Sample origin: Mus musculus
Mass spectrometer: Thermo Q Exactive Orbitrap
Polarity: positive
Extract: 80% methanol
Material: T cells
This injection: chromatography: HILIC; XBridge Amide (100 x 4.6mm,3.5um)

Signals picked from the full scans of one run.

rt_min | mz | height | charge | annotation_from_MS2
1.60 | 85.076 | 9.1e5 | - |
1.66 | 116.071 | 1.2e6 | - |
1.66 | 132.106 | 9.4e5 | - |
1.68 | 64.016 | 1.1e6 | - |
1.71 | 86.096 | 5.5e6 | 1 |
1.71 | 89.107 | 1.0e6 | - |
1.74 | 72.081 | 2.3e6 | - |
1.74 | 124.087 | 2.0e6 | - |
1.80 | 81.045 | 5.0e6 | - |
1.80 | 128.071 | 8.8e5 | - |
1.88 | 84.081 | 1.4e6 | - |
1.91 | 81.045 | 4.9e6 | - |
1.94 | 90.055 | 2.2e6 | - |
1.94 | 129.102 | 2.1e6 | 1 |
1.99 | 81.045 | 5.2e6 | - |
2.13 | 129.102 | 1.6e6 | - |
2.19 | 83.060 | 1.1e7 | - |
2.19 | 86.096 | 3.4e6 | - |
2.27 | 72.081 | 1.6e6 | - |
2.30 | 81.045 | 5.0e6 | - |
2.38 | 195.160 | 9.1e5 | - |
2.41 | 230.140 | 2.5e6 | 1 |
2.41 | 235.119 | 1.7e6 | 1 |
2.44 | 81.045 | 4.5e6 | - |
2.58 | 136.940 | 2.1e6 | - |
2.58 | 72.081 | 1.5e6 | - |
2.58 | 146.165 | 1.2e6 | 1 | spermidine, C7H19N3 [M+H]+
2.58 | 120.966 | 1.2e6 | 1 |
2.61 | 64.016 | 1.1e6 | 1 |
2.61 | 122.081 | 9.1e5 | - |
2.66 | 492.323 | 1.7e7 | 1 |
2.66 | 475.296 | 1.2e6 | 1 |
2.66 | 513.253 | 1.2e6 | 1 |
2.69 | 83.060 | 1.0e7 | - |
2.75 | 95.060 | 1.3e6 | - |
2.77 | 147.113 | 2.6e6 | - |
2.80 | 86.096 | 2.8e6 | - |
2.83 | 81.045 | 4.4e6 | - |
2.89 | 654.331 | 2.1e7 | 1 |
2.89 | 675.259 | 1.2e6 | 1 |
2.94 | 86.096 | 2.8e6 | - |
2.97 | 680.478 | 3.0e6 | 1 |
2.97 | 670.326 | 9.7e5 | 1 |
3.03 | 409.280 | 2.2e6 | 1 |
3.03 | 502.316 | 1.6e6 | 1 |
3.05 | 393.286 | 4.0e8 | 1 |
3.05 | 768.536 | 4.9e7 | 1 |
3.05 | 376.259 | 3.8e7 | 1 |
3.05 | 538.520 | 5.3e6 | 1 |
3.05 | 789.466 | 3.9e6 | 1 |
3.05 | 507.354 | 2.3e6 | 1 |
3.05 | 85.392 | 1.9e6 | - |
3.05 | 751.509 | 1.1e6 | 1 |
3.05 | 85.391 | 1.1e6 | - |
3.05 | 493.339 | 1.1e6 | 1 |
3.05 | 98.320 | 1.0e6 | - |
3.08 | 414.215 | 7.3e6 | - |
3.08 | 766.557 | 3.0e6 | 1 |
3.08 | 434.312 | 1.9e6 | 1 |
3.08 | 398.241 | 1.8e6 | - |
3.08 | 773.491 | 1.5e6 | 1 |
3.08 | 393.320 | 9.9e5 | - |
3.14 | 432.238 | 2.5e7 | 1 |
3.14 | 453.167 | 5.3e6 | 1 |
3.14 | 372.293 | 2.6e6 | - |
3.14 | 599.390 | 2.1e6 | 1 |
3.14 | 416.213 | 1.3e6 | 1 |
3.14 | 300.198 | 1.1e6 | 2 |
3.14 | 473.264 | 9.4e5 | - |
3.14 | 335.221 | 8.9e5 | 1 |
3.16 | 479.359 | 1.6e6 | - |
3.16 | 445.233 | 1.4e6 | 1 |
3.16 | 217.155 | 1.3e6 | - |
3.16 | 818.410 | 1.1e6 | - |
3.19 | 404.206 | 1.1e8 | 1 |
3.19 | 387.180 | 1.7e7 | 1 |
3.19 | 425.136 | 1.1e7 | 1 |
3.19 | 790.378 | 4.1e6 | 1 |
3.19 | 811.307 | 2.5e6 | 1 |
3.19 | 387.193 | 2.4e6 | 1 |
3.19 | 409.162 | 1.3e6 | 1 |
3.19 | 405.221 | 1.1e6 | - |
3.19 | 267.123 | 1.0e6 | - |
3.22 | 309.228 | 1.4e7 | 1 |
3.22 | 292.202 | 6.7e6 | 1 |
3.22 | 330.158 | 2.8e6 | 1 |
3.22 | 404.217 | 2.2e6 | - |
3.25 | 391.270 | 1.1e7 | 1 |
3.25 | 374.243 | 1.7e6 | 1 |
3.25 | 337.223 | 1.2e6 | - |
3.25 | 384.772 | 1.1e6 | 2 |
3.25 | 412.199 | 9.6e5 | 1 |
3.30 | 83.060 | 9.1e6 | - |
3.30 | 166.086 | 7.5e6 | - | C9H11NO2 [M+H]+
3.30 | 403.175 | 1.4e6 | - |
3.33 | 420.201 | 6.8e6 | 1 |
3.33 | 441.131 | 9.9e5 | 1 |
3.36 | 207.159 | 2.9e6 | 1 |
3.36 | 224.186 | 2.4e6 | 1 |
3.39 | 316.212 | 2.7e6 | 1 |
3.41 | 419.170 | 2.8e6 | 1 |
3.41 | 90.055 | 1.4e6 | - |
3.44 | 147.113 | 2.3e6 | - |
3.44 | 233.150 | 1.7e6 | - |
3.47 | 466.175 | 8.3e6 | 1 |
3.47 | 485.358 | 3.1e6 | 1 |
3.47 | 86.096 | 2.8e6 | - |
3.50 | 436.196 | 3.1e6 | 1 |
3.50 | 700.570 | 2.9e6 | 1 |
3.55 | 243.183 | 1.5e6 | 2 |
3.58 | 166.086 | 6.4e6 | - | C9H12NO2+
3.58 | 81.045 | 4.0e6 | - |
3.58 | 521.335 | 8.6e5 | 1 |
3.61 | 832.584 | 2.3e6 | 1 |
3.64 | 808.583 | 8.2e6 | 1 |
3.64 | 370.404 | 5.4e6 | 1 |
3.64 | 834.599 | 3.6e6 | 1 |
3.64 | 806.568 | 3.5e6 | 1 |
3.64 | 836.613 | 3.0e6 | 1 |
3.64 | 794.604 | 2.6e6 | 1 |
3.64 | 792.588 | 1.1e6 | 1 |
3.66 | 782.568 | 9.4e6 | 1 |
3.66 | 810.599 | 8.1e6 | 1 |
3.66 | 768.588 | 3.2e6 | 1 |
3.66 | 770.603 | 1.6e6 | 1 |
3.66 | 342.373 | 1.4e6 | 1 |
3.66 | 796.618 | 1.4e6 | 1 |
3.66 | 780.552 | 1.3e6 | 1 |
3.66 | 748.525 | 9.0e5 | 1 |
3.69 | 786.599 | 3.1e7 | 1 |
3.69 | 784.583 | 7.9e6 | 1 |
3.69 | 772.619 | 2.6e6 | 1 |
3.69 | 772.583 | 1.8e6 | 1 |
3.69 | 756.552 | 1.4e6 | 1 |
3.69 | 87.399 | 1.3e6 | - |
3.72 | 760.583 | 7.9e7 | 1 |
3.72 | 758.568 | 2.8e7 | 1 |
3.72 | 718.573 | 6.4e6 | 1 |
3.72 | 314.342 | 5.5e6 | 1 |
3.72 | 744.589 | 3.1e6 | 1 |
3.72 | 84.508 | 3.1e6 | - |
3.72 | 84.507 | 1.6e6 | - |
3.72 | 84.620 | 1.4e6 | - |
3.72 | 84.285 | 1.1e6 | - |
3.75 | 732.553 | 4.8e7 | 1 |
3.75 | 746.605 | 1.4e7 | 1 |
3.75 | 730.538 | 4.3e6 | 1 |
3.75 | 746.569 | 2.9e6 | 1 |
3.75 | 724.527 | 1.7e6 | 1 |
3.75 | 814.630 | 1.5e6 | 1 |
3.75 | 774.597 | 1.4e6 | 1 |
3.75 | 416.228 | 1.2e6 | 1 |
3.75 | 81.393 | 1.1e6 | - |
3.77 | 706.537 | 1.7e7 | 1 |
3.77 | 788.613 | 1.3e7 | 1 |
3.77 | 704.522 | 6.7e6 | 1 |
3.77 | 720.588 | 2.7e6 | 1 |
3.77 | 692.558 | 2.2e6 | 1 |
3.77 | 768.552 | 1.4e6 | 1 |
3.77 | 752.557 | 1.2e6 | 1 |
3.77 | 720.552 | 1.0e6 | 1 |
3.80 | 678.506 | 4.6e6 | 1 |
3.80 | 774.635 | 2.3e6 | 1 |
3.80 | 718.537 | 1.8e6 | 1 |
3.80 | 286.310 | 1.6e6 | - |
3.80 | 744.553 | 1.4e6 | 1 |
3.80 | 702.541 | 1.3e6 | 1 |
3.83 | 284.331 | 3.2e7 | 1 |
3.83 | 340.393 | 1.5e7 | 1 |
3.83 | 703.574 | 6.2e6 | 1 |
3.83 | 312.362 | 6.2e6 | 1 |
3.83 | 166.086 | 6.1e6 | - | C9H11NO2 [M+H]+
3.83 | 298.347 | 5.3e6 | 1 |
3.83 | 270.316 | 2.2e6 | - |
3.83 | 432.280 | 2.2e6 | - |
3.83 | 388.254 | 2.0e6 | - |
3.83 | 354.409 | 2.0e6 | 1 |
3.83 | 251.128 | 1.6e6 | 1 |
3.83 | 309.127 | 1.3e6 | - |
3.83 | 326.378 | 1.3e6 | 1 |
3.83 | 230.248 | 9.2e5 | - |
3.83 | 494.324 | 8.6e5 | - |
3.86 | 496.340 | 5.8e6 | 1 |
3.86 | 256.300 | 5.7e6 | 1 |
3.86 | 524.372 | 2.8e6 | 1 |
3.86 | 522.356 | 2.1e6 | 1 |
3.86 | 476.307 | 1.9e6 | - |
3.86 | 520.333 | 1.3e6 | 1 |
3.86 | 482.361 | 1.1e6 | - |
3.86 | 530.288 | 1.0e6 | - |
3.88 | 497.236 | 8.7e5 | 1 |
3.91 | 118.086 | 1.9e7 | - | C5H12NO2+
3.91 | 166.086 | 8.2e6 | - | C9H12NO2+
3.91 | 453.210 | 1.0e6 | 1 |
3.91 | 409.183 | 9.4e5 | 1 |
3.99 | 133.105 | 6.7e6 | - |
3.99 | 86.096 | 3.9e6 | - |
3.99 | 132.098 | 1.4e6 | - |
4.02 | 119.090 | 1.2e6 | - |
4.08 | 147.113 | 3.2e6 | - |
